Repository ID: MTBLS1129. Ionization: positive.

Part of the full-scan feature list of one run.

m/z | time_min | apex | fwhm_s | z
465.233 | 2.50 | 1.0e4 | 3 | -
533.229 | 2.50 | 6.2e3 | 3 | -
399.921 | 2.50 | 5.8e3 | 3 | -
798.822 | 2.50 | 3.3e3 | 3 | 1
545.668 | 2.51 | 4.0e3 | 2 | -
269.126 | 2.51 | 7.3e3 | 2 | -
451.754 | 2.51 | 3.8e3 | 2 | -
500.603 | 2.51 | 3.4e3 | 2 | -
198.940 | 2.52 | 1.7e4 | 2 | -
188.919 | 2.52 | 1.3e4 | 1 | -
231.908 | 2.52 | 1.0e4 | 19 | -
120.079 | 2.52 | 9.5e3 | 1 | -
273.955 | 2.52 | 9.3e3 | 15 | -
280.095 | 2.52 | 6.6e3 | 1 | -
77.038 | 2.52 | 5.0e3 | 2 | -
88.025 | 2.52 | 4.1e3 | 1 | -
585.373 | 2.52 | 1.4e4 | 2 | 1
255.942 | 2.52 | 1.2e4 | 3 | -
293.190 | 2.52 | 5.6e3 | 2 | -
784.339 | 2.53 | 1.3e4 | 2 | 2
402.414 | 2.53 | 9.6e3 | 2 | -
490.209 | 2.53 | 8.8e3 | 2 | 3
389.179 | 2.53 | 8.0e3 | 3 | -
530.553 | 2.53 | 6.8e3 | 2 | -
548.532 | 2.53 | 4.5e3 | 2 | 3
517.910 | 2.53 | 1.5e4 | 3 | 3
535.881 | 2.53 | 1.3e4 | 3 | 3
402.163 | 2.53 | 1.2e4 | 2 | -
388.684 | 2.53 | 7.8e3 | 3 | -
488.284 | 2.53 | 7.7e3 | 2 | 1
146.059 | 2.53 | 7.1e3 | 2 | -
776.856 | 2.53 | 6.2e3 | 2 | -
388.935 | 2.53 | 6.2e3 | 3 | -
617.321 | 2.53 | 5.6e3 | 2 | -
295.128 | 2.53 | 5.3e3 | 2 | -
803.316 | 2.53 | 5.0e3 | 2 | 2
417.242 | 2.53 | 4.5e3 | 3 | -
543.202 | 2.53 | 3.6e3 | 2 | 3
518.906 | 2.53 | 3.3e3 | 2 | -
517.775 | 2.53 | 3.3e3 | 2 | -
